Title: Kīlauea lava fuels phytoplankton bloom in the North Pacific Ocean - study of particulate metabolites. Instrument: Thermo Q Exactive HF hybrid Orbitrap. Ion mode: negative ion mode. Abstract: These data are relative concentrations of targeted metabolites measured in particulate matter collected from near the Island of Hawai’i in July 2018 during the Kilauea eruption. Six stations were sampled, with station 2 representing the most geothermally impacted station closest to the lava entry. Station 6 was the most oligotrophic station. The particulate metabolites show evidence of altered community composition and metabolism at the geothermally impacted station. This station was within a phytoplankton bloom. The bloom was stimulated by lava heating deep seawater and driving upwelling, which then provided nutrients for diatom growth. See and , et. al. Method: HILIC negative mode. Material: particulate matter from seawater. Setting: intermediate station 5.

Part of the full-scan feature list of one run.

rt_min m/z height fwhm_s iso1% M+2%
6.66 66.0086 1.1e5 10 - -
6.66 115.0391 8.7e4 12 - -
6.69 60.9571 1.5e5 11 - -
6.69 228.0702 1.2e5 37 - -
6.70 61.0271 2.0e5 14 - -
6.70 61.0074 1.2e5 43 - -
6.72 60.9672 1.6e5 8 - -
6.72 88.0029 5.8e4 17 - -
6.73 239.8713 8.5e4 35 - -
6.75 60.8695 3.4e5 7 - -
6.75 60.9789 1.1e5 17 - -
6.78 194.9397 7.2e4 9 - -
6.78 428.8375 6.0e4 7 - -
6.80 60.9566 2.2e5 68 - -
6.81 140.9854 2.8e5 18 - -
6.81 250.1452 6.2e4 6 - -
6.81 107.9331 4.7e4 7 - -
6.83 61.0358 1.6e5 26 - -
6.83 61.0104 1.4e5 25 - -
6.83 242.8732 1.0e5 49 - -
6.86 61.0014 3.5e5 5 - -
6.86 109.0397 2.5e5 4 - -
6.86 280.2650 1.2e5 12 - -
6.86 265.1484 1.1e5 28 - -
6.87 117.0910 7.1e4 14 - -
6.87 87.0076 5.3e4 15 - -
6.90 233.1546 7.4e4 23 - -
6.92 212.8724 7.4e4 14 - -
6.92 281.2489 7.1e4 10 - -
6.93 214.0802 3.3e5 84 - -
6.93 227.2014 9.6e4 44 - -
6.93 212.0168 6.4e4 8 - -
6.93 224.0450 5.5e4 5 - -
6.95 66.0086 2.4e5 6 - -
6.95 85.9984 2.3e5 8 - -
6.95 61.0271 1.8e5 14 - -
6.95 283.1304 1.6e5 19 - -
6.95 60.9743 1.2e5 5 - -
6.96 152.0015 6.4e4 7 - -
6.98 60.9668 1.5e5 13 - -
